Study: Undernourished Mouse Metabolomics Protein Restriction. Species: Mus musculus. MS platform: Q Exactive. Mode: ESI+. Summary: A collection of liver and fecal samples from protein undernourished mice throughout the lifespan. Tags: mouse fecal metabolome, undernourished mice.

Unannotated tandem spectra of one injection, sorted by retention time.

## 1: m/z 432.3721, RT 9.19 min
dominant (20-100%)	150.0719, 151.0797, 191.1121, 414.3607
intermediate (5-20%)	95.0883, 105.0729, 122.0763, 123.0841, 152.0876
minor (0-5%)	107.0521, 164.0876

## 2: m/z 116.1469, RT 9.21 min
dominant (20-100%)	74.0985, 98.0993, 116.1467
intermediate (5-20%)	70.0672
minor (0-5%)	56.0513, 57.0717, 71.0875, 72.0828, 81.0722, 100.1148

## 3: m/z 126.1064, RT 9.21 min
dominant (20-100%)	58.0670, 59.0622, 68.0514, 70.0669, 82.0674, 85.0783, 109.0788, 126.1060
intermediate (5-20%)	55.0561, 81.0469, 84.0830, 86.0862, 108.0474

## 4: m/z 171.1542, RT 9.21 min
dominant (20-100%)	55.0560, 72.0465, 83.0879, 89.0735, 100.1149, 171.1541

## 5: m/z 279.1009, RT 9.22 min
dominant (20-100%)	201.0522, 219.0629, 279.1010
intermediate (5-20%)	91.0568, 92.0522, 108.0476, 124.0906, 149.0276, 156.0162, 173.0564, 204.0497
minor (0-5%)	55.0211, 105.0726, 117.0729, 230.9657

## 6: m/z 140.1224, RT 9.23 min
dominant (20-100%)	58.0670, 83.0628
intermediate (5-20%)	55.0309, 69.0719, 70.0672, 72.0831, 98.0738, 116.9753, 123.0949, 140.1214
minor (0-5%)	57.9366, 82.0677, 97.0787, 98.0866, 100.1340, 122.0745, 137.8754

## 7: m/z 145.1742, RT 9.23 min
dominant (20-100%)	62.9310, 100.1150, 121.9697
intermediate (5-20%)	103.9586

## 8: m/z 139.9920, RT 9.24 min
dominant (20-100%)	58.0670, 83.0627, 98.0741
intermediate (5-20%)	55.0308, 58.0306, 69.0718, 70.0672, 99.0580, 116.9752, 122.0750, 123.0949
minor (0-5%)	56.0513, 72.0828, 81.0467, 95.0442, 97.0792, 98.0868, 99.0948

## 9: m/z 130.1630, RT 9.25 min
dominant (20-100%)	88.1146, 130.1628
intermediate (5-20%)	57.0718, 74.0985
minor (0-5%)	87.0066

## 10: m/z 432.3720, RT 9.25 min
dominant (20-100%)	150.0721, 151.0798, 432.3718
intermediate (5-20%)	105.0730, 121.0677, 122.0765, 152.0868, 191.1123, 414.3589
minor (0-5%)	93.0724, 107.0518, 123.0839, 162.9820, 165.9715, 175.0793

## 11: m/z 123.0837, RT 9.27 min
dominant (20-100%)	82.0548, 123.0839
minor (0-5%)	81.0473, 83.0628, 109.8608

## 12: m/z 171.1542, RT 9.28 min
dominant (20-100%)	72.0464, 83.0880, 89.0734, 100.1149, 171.1539
intermediate (5-20%)	55.0560, 72.0828, 113.1105
minor (0-5%)	60.9840, 70.0670, 72.9450, 74.9828, 104.1127

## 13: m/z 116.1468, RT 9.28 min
dominant (20-100%)	74.0985, 98.0993, 116.1467
intermediate (5-20%)	70.0672
minor (0-5%)	55.0560, 56.0512, 57.0717, 60.0463, 71.0876, 72.0829, 81.0722

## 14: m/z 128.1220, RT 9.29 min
dominant (20-100%)	70.0672, 85.0784, 111.0948
intermediate (5-20%)	82.0674, 100.0787, 128.1216

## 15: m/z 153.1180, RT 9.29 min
dominant (20-100%)	70.0672, 85.0785, 95.0631, 110.0744, 111.0825, 111.0947, 112.0901, 136.0907, 153.1176
intermediate (5-20%)	54.0356, 56.0513, 58.0671, 59.0623, 68.0515, 69.0467, 71.0625, 72.0828, 109.0791, 126.1061
minor (0-5%)	83.0627, 97.0661, 97.0790

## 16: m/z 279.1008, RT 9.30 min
dominant (20-100%)	149.0275, 201.0519, 219.0630, 279.1010
intermediate (5-20%)	124.0905, 173.0560, 204.0489
minor (0-5%)	61.0009, 74.9956, 91.0568, 92.0518, 108.0481, 156.0157, 182.0712, 197.8967

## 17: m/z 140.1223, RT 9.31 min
dominant (20-100%)	58.0670, 83.0628, 98.0740
intermediate (5-20%)	55.0309, 57.9368, 69.0719, 70.0672, 71.0624, 72.0827, 97.0788, 116.9751, 122.0749, 123.0952, 140.1220
minor (0-5%)	56.0513, 58.0305, 81.0469, 102.0707, 124.1553

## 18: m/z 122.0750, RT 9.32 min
dominant (20-100%)	56.0514, 81.0470, 104.0736, 122.0747
intermediate (5-20%)	95.0633, 105.0728

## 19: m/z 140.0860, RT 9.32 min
dominant (20-100%)	58.0670, 83.0627, 98.0742
intermediate (5-20%)	55.0310, 69.0718, 70.0672, 72.0830, 116.9752, 122.0748, 123.0951, 140.0858
minor (0-5%)	55.9895, 56.0512, 58.0307, 62.0232, 97.0790, 124.9039

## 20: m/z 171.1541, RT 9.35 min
dominant (20-100%)	55.0561, 72.0465, 83.0879, 89.0734, 100.1150, 171.1541
intermediate (5-20%)	111.0950
minor (0-5%)	60.0575, 72.0829, 104.0172

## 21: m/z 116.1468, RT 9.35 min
dominant (20-100%)	74.0985, 98.0992, 116.1467
intermediate (5-20%)	70.0673, 81.0722
minor (0-5%)	56.0513, 57.0717, 60.0462, 71.0876, 72.0828

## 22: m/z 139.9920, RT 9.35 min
dominant (20-100%)	58.0670, 70.0671, 83.0627, 98.0741, 122.0747
intermediate (5-20%)	55.0309, 57.0466, 58.0306, 69.0719, 72.0828, 81.0473, 96.0833, 97.0787, 99.0582, 99.0947, 116.9751, 123.0951
minor (0-5%)	56.0515, 71.0624, 82.0676, 108.0719, 122.0350

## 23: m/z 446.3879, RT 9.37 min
dominant (20-100%)	164.0880, 165.0957, 428.3766
intermediate (5-20%)	121.0683, 136.0923, 137.1001, 205.1281

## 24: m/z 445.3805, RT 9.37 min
dominant (20-100%)	69.0719, 165.0957, 427.3691
intermediate (5-20%)	55.0560, 57.0718, 81.0723, 83.0878, 95.0883, 97.1039, 137.1002, 149.1005, 163.1164, 177.0958, 191.1120, 203.1122, 205.1283
minor (0-5%)	67.0562, 71.0876, 93.0724, 109.1043, 111.1202, 345.2881

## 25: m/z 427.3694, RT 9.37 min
dominant (20-100%)	69.0720, 165.0958
intermediate (5-20%)	55.0561, 81.0724, 83.0879, 95.0880, 109.1044, 137.1000, 177.0956, 203.1128, 205.1280, 427.3688
minor (0-5%)	57.0718, 149.1000, 159.1209, 167.8814, 229.8470

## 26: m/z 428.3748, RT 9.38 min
dominant (20-100%)	164.0879, 165.0958, 428.3767
intermediate (5-20%)	67.0564, 69.0718, 83.0878, 121.0683, 136.0922, 137.1002, 166.0993, 205.1268
minor (0-5%)	55.0562, 81.0718, 106.1264, 109.1045, 134.1522, 149.1003

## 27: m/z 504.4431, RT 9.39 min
dominant (20-100%)	59.0623, 164.0881, 165.0959, 428.3765
minor (0-5%)	71.9967

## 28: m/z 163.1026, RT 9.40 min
dominant (20-100%)	54.0357, 81.0470, 82.0549, 122.0748, 123.0826, 163.1025
intermediate (5-20%)	136.0911, 140.0856
minor (0-5%)	95.0629

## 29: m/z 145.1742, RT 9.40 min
dominant (20-100%)	62.9310, 100.1150, 121.9697
intermediate (5-20%)	103.9585

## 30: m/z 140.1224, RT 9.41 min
dominant (20-100%)	58.0671, 70.0672, 83.0627
intermediate (5-20%)	55.0310, 57.9367, 69.0717, 72.0828, 97.0791, 116.9753, 123.0954
minor (0-5%)	51.9077, 111.0909

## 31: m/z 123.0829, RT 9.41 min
dominant (20-100%)	82.0549, 123.0839
intermediate (5-20%)	54.0356, 81.0471, 83.0627
minor (0-5%)	55.0308, 95.0629

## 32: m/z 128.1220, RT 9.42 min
dominant (20-100%)	70.0672, 85.0785, 111.0949
intermediate (5-20%)	59.0623, 100.0785, 128.1219
minor (0-5%)	60.0464, 86.0625, 86.0737

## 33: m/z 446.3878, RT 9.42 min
dominant (20-100%)	164.0880, 165.0958, 428.3766, 446.3873
intermediate (5-20%)	121.0684, 136.0923, 137.1002, 205.1282
minor (0-5%)	69.0719, 109.1044, 166.0995

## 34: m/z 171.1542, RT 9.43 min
dominant (20-100%)	55.0562, 72.0465, 83.0879, 89.0735, 100.1150, 171.1542
intermediate (5-20%)	72.0828
minor (0-5%)	58.9858, 159.8585

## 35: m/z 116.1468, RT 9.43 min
dominant (20-100%)	74.0985, 98.0993, 116.1467
intermediate (5-20%)	70.0671
minor (0-5%)	56.0513, 57.0718, 58.0670, 60.0464, 71.0876, 72.0828, 81.0722

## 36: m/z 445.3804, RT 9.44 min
dominant (20-100%)	69.0719, 165.0958
intermediate (5-20%)	55.0561, 57.0717, 81.0722, 83.0877, 95.0883, 97.1041, 137.1002, 149.1005, 163.1161, 177.0956, 191.1114, 203.1115, 205.1282, 427.3671, 445.3806
minor (0-5%)	67.0563, 109.1045, 119.0892, 189.0967, 189.1328

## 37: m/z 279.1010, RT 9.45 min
dominant (20-100%)	149.0276, 201.0525, 219.0632, 279.1010
intermediate (5-20%)	108.0472, 124.0903, 204.0486
minor (0-5%)	65.0488, 91.0566, 130.0060, 156.0170, 173.0577, 234.7298, 267.3126

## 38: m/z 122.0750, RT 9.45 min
dominant (20-100%)	81.0471, 122.0749
intermediate (5-20%)	54.0357, 82.0548, 95.0631
minor (0-5%)	56.0513, 68.0518, 82.0505, 104.0736, 105.0480

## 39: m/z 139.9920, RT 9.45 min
dominant (20-100%)	58.0670, 98.0741, 122.0747
intermediate (5-20%)	56.0513, 57.0467, 58.0307, 70.0671, 71.0623, 81.0470, 83.0628, 95.0631, 97.0789, 99.0581, 123.0953
minor (0-5%)	68.0515, 69.0719, 72.0830, 82.0674, 99.0944, 108.0713, 116.9750

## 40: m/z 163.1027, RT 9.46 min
dominant (20-100%)	54.0357, 81.0471, 82.0549, 122.0749
intermediate (5-20%)	95.0631, 123.0822, 136.0911, 163.1024
minor (0-5%)	97.0789, 140.0861, 154.9551

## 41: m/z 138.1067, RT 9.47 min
dominant (20-100%)	56.0513, 97.0788, 138.1065
intermediate (5-20%)	68.0514, 69.0467, 70.0307, 70.0671, 80.0516, 81.0469, 82.0673, 83.0628, 94.0678, 95.0631, 96.0583, 97.0425, 111.0583, 121.0794
minor (0-5%)	54.0356, 58.0669, 80.0392, 96.0709, 96.0833

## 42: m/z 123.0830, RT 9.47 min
dominant (20-100%)	82.0550, 123.0839
minor (0-5%)	67.0565, 74.9333, 83.0625, 86.0244, 95.0518

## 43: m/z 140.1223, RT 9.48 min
dominant (20-100%)	58.0670, 83.0627, 98.0741, 122.0749
intermediate (5-20%)	55.0309, 56.0513, 58.0307, 69.0720, 70.0672, 71.0624, 81.0473, 82.0674, 95.0631, 97.0787, 99.0580, 99.0945, 116.9750, 123.0952, 140.1219
minor (0-5%)	72.0829, 96.0834, 108.0713

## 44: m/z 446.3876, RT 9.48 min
dominant (20-100%)	164.0879, 165.0957, 446.3875
intermediate (5-20%)	121.0682, 136.0920, 137.0998, 205.1282, 428.3756
minor (0-5%)	109.1041, 166.0996

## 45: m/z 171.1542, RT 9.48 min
dominant (20-100%)	55.0561, 72.0465, 83.0878, 89.0735, 100.1149, 171.1541
intermediate (5-20%)	72.0831, 111.0954, 113.1104, 154.1385
minor (0-5%)	55.0305, 55.0537, 59.0625, 82.0675

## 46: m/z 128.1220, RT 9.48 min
dominant (20-100%)	70.0672, 85.0785, 111.0949
intermediate (5-20%)	59.0623, 128.1217

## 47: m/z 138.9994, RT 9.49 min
dominant (20-100%)	56.9441, 81.0470, 97.0787, 98.0741, 113.9669, 122.0752
intermediate (5-20%)	56.0514, 57.0466, 70.0671, 86.0733, 112.0902

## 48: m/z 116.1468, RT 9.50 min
dominant (20-100%)	74.0985, 98.0993, 116.1467
intermediate (5-20%)	70.0672, 81.0722
minor (0-5%)	56.0514, 57.0718, 60.0463, 71.0876, 72.0830

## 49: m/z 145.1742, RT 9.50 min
dominant (20-100%)	62.9310, 100.1149, 121.9697
intermediate (5-20%)	103.9584

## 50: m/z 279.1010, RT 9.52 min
dominant (20-100%)	201.0517, 219.0630, 279.1008
intermediate (5-20%)	108.0473, 149.0272, 204.0500
minor (0-5%)	73.9563, 91.0568, 124.0911, 156.0163

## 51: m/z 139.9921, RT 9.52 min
dominant (20-100%)	58.0670, 70.0671, 83.0627, 98.0743
intermediate (5-20%)	55.0308, 69.0718, 72.0828, 81.0469, 116.9754, 122.0747, 123.0952
minor (0-5%)	56.0513, 56.9637, 63.0039, 71.0626, 82.0676, 97.0791, 98.0994, 126.0274

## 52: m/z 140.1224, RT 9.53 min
dominant (20-100%)	58.0670, 70.0672, 83.0627
intermediate (5-20%)	55.0309, 69.0719, 72.0828, 96.0839, 97.0791, 98.0740, 98.0870, 99.0583, 116.9752, 122.0749, 123.0954, 140.1220
minor (0-5%)	55.0109, 58.9167, 134.0948

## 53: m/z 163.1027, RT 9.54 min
dominant (20-100%)	54.0357, 81.0471, 82.0550, 122.0749, 163.1030
intermediate (5-20%)	95.0631, 123.0826, 136.0909
minor (0-5%)	77.0767, 97.0785

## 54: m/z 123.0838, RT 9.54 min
dominant (20-100%)	82.0549, 123.0840
minor (0-5%)	60.0315, 81.0470, 83.0628

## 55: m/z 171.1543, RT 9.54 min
dominant (20-100%)	55.0561, 72.0465, 83.0877, 89.0735, 100.1150, 171.1542
intermediate (5-20%)	65.8931, 111.1187
minor (0-5%)	55.0538

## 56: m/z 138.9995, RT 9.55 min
dominant (20-100%)	56.9442, 81.0471, 98.0741, 98.0995, 111.0948, 113.9669, 122.0748
intermediate (5-20%)	56.0515, 57.9369, 72.9390, 96.0835, 97.0788

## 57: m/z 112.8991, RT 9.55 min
dominant (20-100%)	69.0468, 70.0672, 83.0626, 96.0835, 112.8992
intermediate (5-20%)	71.0624, 72.0828, 95.0631

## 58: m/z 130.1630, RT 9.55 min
dominant (20-100%)	88.1146, 130.1628
intermediate (5-20%)	57.0718, 74.0986
minor (0-5%)	86.0987, 87.0066

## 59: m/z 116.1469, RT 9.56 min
dominant (20-100%)	74.0986, 98.0993, 116.1468
intermediate (5-20%)	70.0672, 81.0723
minor (0-5%)	56.0513, 57.0717, 71.0876, 72.0829

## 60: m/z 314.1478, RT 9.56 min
dominant (20-100%)	268.1043
intermediate (5-20%)	184.1169, 212.1131, 286.1144

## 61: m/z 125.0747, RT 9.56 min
dominant (20-100%)	83.0626, 97.0788, 125.0746
intermediate (5-20%)	56.0513, 82.0674, 84.0660, 84.0834, 108.0839
minor (0-5%)	70.0672, 84.0585

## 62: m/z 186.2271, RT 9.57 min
dominant (20-100%)	186.2270
intermediate (5-20%)	57.0718, 130.1629
minor (0-5%)	58.0673, 74.0985, 116.9549, 118.0150, 118.9711, 119.9784, 136.0466, 139.1719

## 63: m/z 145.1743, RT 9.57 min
dominant (20-100%)	62.9311, 100.1150, 121.9698
minor (0-5%)	103.9587
